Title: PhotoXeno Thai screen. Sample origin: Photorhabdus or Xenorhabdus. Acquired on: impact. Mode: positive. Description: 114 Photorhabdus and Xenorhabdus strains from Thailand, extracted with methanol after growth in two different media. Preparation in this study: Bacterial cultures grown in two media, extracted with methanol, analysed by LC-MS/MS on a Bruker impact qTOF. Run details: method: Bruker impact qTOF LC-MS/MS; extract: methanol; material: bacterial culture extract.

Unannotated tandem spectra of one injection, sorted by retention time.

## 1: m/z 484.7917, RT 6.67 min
Mass	int
132.101	0.84
279.171	0.13
297.187	1.00
297.688	0.33
298.178	0.18
345.714	0.93
346.214	0.33
346.715	0.13
397.244	0.27
473.275	0.24

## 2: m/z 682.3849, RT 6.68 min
Mass	int
230.114	0.73
231.118	0.10
263.138	0.15
326.207	0.06
360.191	1.00
361.194	0.18
453.243	0.08
653.361	0.20
654.364	0.06
682.389	0.07

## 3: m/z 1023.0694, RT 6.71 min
Mass	int
197.128	0.03
263.139	0.17
340.160	0.05
360.191	1.00
361.195	0.22
362.197	0.03
453.246	0.06
459.259	0.04
653.361	0.08
654.364	0.04

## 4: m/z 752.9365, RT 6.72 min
Mass	int
183.150	0.05
229.155	0.09
230.113	0.05
245.114	0.04
263.139	0.17
264.142	0.05
326.206	0.07
360.191	1.00
361.195	0.23
459.262	0.04

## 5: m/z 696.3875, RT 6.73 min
Mass	int
200.139	0.26
228.134	0.18
245.113	1.00
246.117	0.13
414.219	0.09
580.839	0.06
583.323	0.20
584.325	0.07
630.371	0.08
630.875	0.06

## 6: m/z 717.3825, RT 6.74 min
Mass	int
200.139	0.25
228.134	0.14
244.129	0.16
245.113	1.00
246.117	0.12
409.209	0.15
508.276	0.37
583.322	0.26
584.325	0.12
607.345	0.25

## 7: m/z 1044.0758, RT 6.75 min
Mass	int
245.113	1.00
246.117	0.12
342.180	0.03
373.171	0.07
455.265	0.04
583.323	0.18
584.326	0.06
827.424	0.24
828.427	0.11
1044.074	0.04

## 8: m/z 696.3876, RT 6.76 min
Mass	int
200.139	0.25
228.134	0.21
245.113	1.00
246.116	0.11
414.219	0.08
580.837	0.08
583.323	0.22
630.371	0.11
630.873	0.08
696.392	0.08

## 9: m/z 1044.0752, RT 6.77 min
Mass	int
245.113	1.00
246.116	0.12
342.181	0.03
373.172	0.07
455.264	0.04
583.323	0.17
584.326	0.05
827.424	0.23
828.427	0.12
1044.077	0.03

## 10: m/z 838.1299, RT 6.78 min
Mass	int
245.113	1.00
246.116	0.13
373.172	0.04
453.244	0.05
583.323	0.16
584.328	0.06
653.360	0.20
654.363	0.07
827.425	0.07
838.132	0.05

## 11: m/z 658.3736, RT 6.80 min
Mass	int
245.113	1.00
246.116	0.10
414.219	0.13
474.282	0.07
523.815	0.15
524.315	0.09
573.350	0.17
573.851	0.13
583.323	0.25
658.378	0.10

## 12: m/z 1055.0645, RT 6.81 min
Mass	int
200.139	0.23
228.134	0.21
245.113	1.00
308.197	0.14
583.325	0.16
827.428	0.14
941.005	0.31
941.507	0.28
942.007	0.12
1055.066	0.11

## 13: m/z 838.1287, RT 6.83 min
Mass	int
245.113	1.00
246.116	0.11
455.264	0.04
583.322	0.19
584.325	0.06
638.348	0.04
653.360	0.22
654.363	0.08
827.425	0.07
838.131	0.11

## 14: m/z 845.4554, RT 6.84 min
Mass	int
245.113	1.00
246.117	0.12
453.244	0.06
583.323	0.07
622.337	0.06
622.840	0.06
653.359	0.16
654.363	0.05
843.397	0.61
845.458	0.12

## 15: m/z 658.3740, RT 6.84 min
Mass	int
245.113	1.00
246.115	0.10
414.220	0.11
474.281	0.08
523.818	0.17
524.318	0.13
573.350	0.18
573.853	0.07
583.323	0.21
584.327	0.08

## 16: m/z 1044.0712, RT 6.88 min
Mass	int
245.113	1.00
246.116	0.10
342.182	0.07
355.162	0.06
373.171	0.05
455.264	0.06
583.324	0.15
638.348	0.05
827.422	0.15
828.428	0.08

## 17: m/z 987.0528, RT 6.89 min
Mass	int
101.069	0.06
229.155	0.06
245.113	1.00
246.117	0.13
342.181	0.10
344.183	0.05
373.172	0.06
583.321	0.22
584.327	0.07
827.421	0.07

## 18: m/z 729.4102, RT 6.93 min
Mass	int
200.139	0.46
227.103	0.21
228.135	0.35
344.182	1.00
345.185	0.17
463.753	0.24
583.324	0.33
630.372	0.28
630.873	0.21
729.417	0.16

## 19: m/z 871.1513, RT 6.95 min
Mass	int
227.103	0.14
344.182	1.00
345.185	0.18
453.246	0.06
455.264	0.05
583.323	0.24
584.327	0.08
653.361	0.32
654.363	0.11
871.156	0.08

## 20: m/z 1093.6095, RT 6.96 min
Mass	int
227.103	0.11
344.181	1.00
345.185	0.18
472.240	0.08
583.323	0.12
584.324	0.04
926.490	0.27
927.494	0.12
928.493	0.03
1093.609	0.03

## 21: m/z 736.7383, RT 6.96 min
Mass	int
200.140	1.00
228.135	0.62
245.112	0.27
344.180	0.70
474.744	0.75
475.246	0.60
661.361	0.25
666.020	0.22
666.356	0.36
736.744	0.23

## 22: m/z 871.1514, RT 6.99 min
Mass	int
227.103	0.11
344.181	1.00
345.184	0.16
453.246	0.06
455.264	0.06
583.323	0.22
584.326	0.08
653.360	0.36
654.363	0.11
871.155	0.15

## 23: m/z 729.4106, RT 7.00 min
Mass	int
200.140	0.41
228.134	0.28
344.182	1.00
345.185	0.20
463.752	0.21
580.837	0.19
583.323	0.30
630.372	0.29
630.872	0.18
729.412	0.18

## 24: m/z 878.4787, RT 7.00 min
Mass	int
227.102	0.10
245.112	0.09
344.181	1.00
345.184	0.13
453.247	0.10
583.323	0.08
653.359	0.25
654.363	0.12
671.871	0.10
878.483	0.18

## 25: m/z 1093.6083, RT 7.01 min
Mass	int
227.103	0.11
344.181	1.00
345.185	0.17
346.187	0.03
472.239	0.08
583.322	0.12
584.326	0.04
926.490	0.20
927.493	0.11
928.496	0.03

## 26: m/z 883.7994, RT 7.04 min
Mass	int
101.070	0.13
227.102	0.11
245.114	0.21
344.183	1.00
345.184	0.30
453.245	0.19
473.276	0.14
653.362	0.23
817.096	0.12
817.432	0.11

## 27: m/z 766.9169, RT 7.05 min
Mass	int
116.069	0.34
229.155	0.60
230.115	0.21
244.126	0.25
245.113	0.47
326.209	0.34
344.181	1.00
360.191	0.25
508.269	0.25
583.325	0.22

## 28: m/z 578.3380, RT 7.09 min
Mass	int
132.100	0.48
200.140	1.00
228.135	0.48
229.153	0.16
342.182	0.27
433.244	0.21
452.938	0.18
473.275	0.70
474.280	0.25
502.299	0.17

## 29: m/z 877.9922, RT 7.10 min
Mass	int
200.139	0.69
228.135	0.26
344.182	0.24
473.275	0.91
474.279	0.27
763.932	1.00
764.434	0.89
764.935	0.41
765.435	0.14
877.997	0.22

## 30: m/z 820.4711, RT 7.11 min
Mass	int
183.149	0.28
211.144	0.43
473.275	0.63
474.277	0.21
495.258	0.10
715.906	0.08
763.933	0.43
764.434	0.46
764.933	0.21
820.473	1.00

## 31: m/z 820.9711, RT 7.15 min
Mass	int
183.150	0.25
211.144	0.40
212.145	0.09
473.275	0.51
474.278	0.18
495.260	0.10
763.933	0.43
764.432	0.33
764.935	0.17
820.974	1.00

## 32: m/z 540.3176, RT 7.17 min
Mass	int
116.070	0.91
132.101	1.00
136.074	0.29
295.189	0.42
342.180	0.41
376.222	0.50
414.921	0.28
434.271	0.30
473.275	0.78
474.279	0.36

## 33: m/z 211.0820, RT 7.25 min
Mass	int
98.059	0.18
115.053	0.30
140.048	0.13
166.064	0.08
167.062	0.22
168.068	0.11
169.076	1.00
170.078	0.12
192.068	0.09
193.076	0.71

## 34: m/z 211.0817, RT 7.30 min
Mass	int
98.059	0.10
115.053	0.26
140.049	0.16
167.061	0.29
168.067	0.14
169.076	1.00
170.078	0.15
192.069	0.12
193.076	0.71
194.080	0.09

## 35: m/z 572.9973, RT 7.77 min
Mass	int
120.080	0.53
121.083	0.04
129.101	0.05
177.102	0.05
205.097	0.15
260.196	0.05
288.118	0.03
318.183	0.05
504.974	0.05
573.002	1.00

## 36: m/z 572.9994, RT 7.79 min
Mass	int
120.080	0.37
121.083	0.07
129.102	0.03
147.112	0.03
171.113	0.02
177.103	0.05
205.097	0.13
318.181	0.04
505.308	0.03
573.003	1.00

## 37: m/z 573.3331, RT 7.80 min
Mass	int
120.080	1.00
121.082	0.07
129.101	0.16
143.117	0.13
147.112	0.09
171.112	0.05
177.103	0.05
200.139	0.07
205.096	0.09
260.195	0.05

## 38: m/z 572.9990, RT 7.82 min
Mass	int
120.080	0.39
121.084	0.04
129.101	0.04
147.112	0.03
177.104	0.03
205.097	0.12
260.201	0.03
318.179	0.03
504.977	0.03
573.002	1.00

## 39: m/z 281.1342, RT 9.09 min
Mass	int
107.085	0.12
135.080	0.13
191.085	0.56
192.093	0.84
193.097	0.14
202.077	0.22
203.085	0.27
204.091	0.16
220.088	1.00
221.092	0.17

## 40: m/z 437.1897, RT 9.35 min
Mass	int
119.085	0.02
120.081	0.02
149.019	0.01
166.038	0.02
169.141	0.01
281.035	0.01
303.120	0.10
319.991	0.01
369.245	0.01
437.194	1.00

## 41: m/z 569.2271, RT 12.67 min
Mass	int
133.085	0.02
135.001	0.02
175.034	0.04
176.041	0.02
226.955	0.01
255.013	0.02
257.175	0.02
379.976	0.02
450.137	0.02
569.229	1.00

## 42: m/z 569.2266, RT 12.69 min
Mass	int
115.057	0.02
128.953	0.01
175.035	0.02
226.953	0.02
326.830	0.02
327.227	0.02
393.220	0.02
397.779	0.01
533.652	0.02
569.230	1.00

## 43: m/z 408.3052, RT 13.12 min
Mass	int
150.088	0.14
164.105	0.23
178.121	0.28
192.136	0.13
206.151	0.14
221.175	0.25
248.163	0.12
250.178	1.00
251.181	0.16
266.174	0.29

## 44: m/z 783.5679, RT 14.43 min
Mass	int
301.141	0.04
393.297	1.00
394.300	0.21
395.303	0.03
413.266	0.58
414.269	0.13

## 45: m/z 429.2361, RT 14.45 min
Mass	int
158.964	1.00
159.967	0.07
162.052	0.07
175.032	0.09
182.960	0.09
226.951	0.35
301.140	0.08
393.292	0.18
425.302	0.09
427.248	0.12
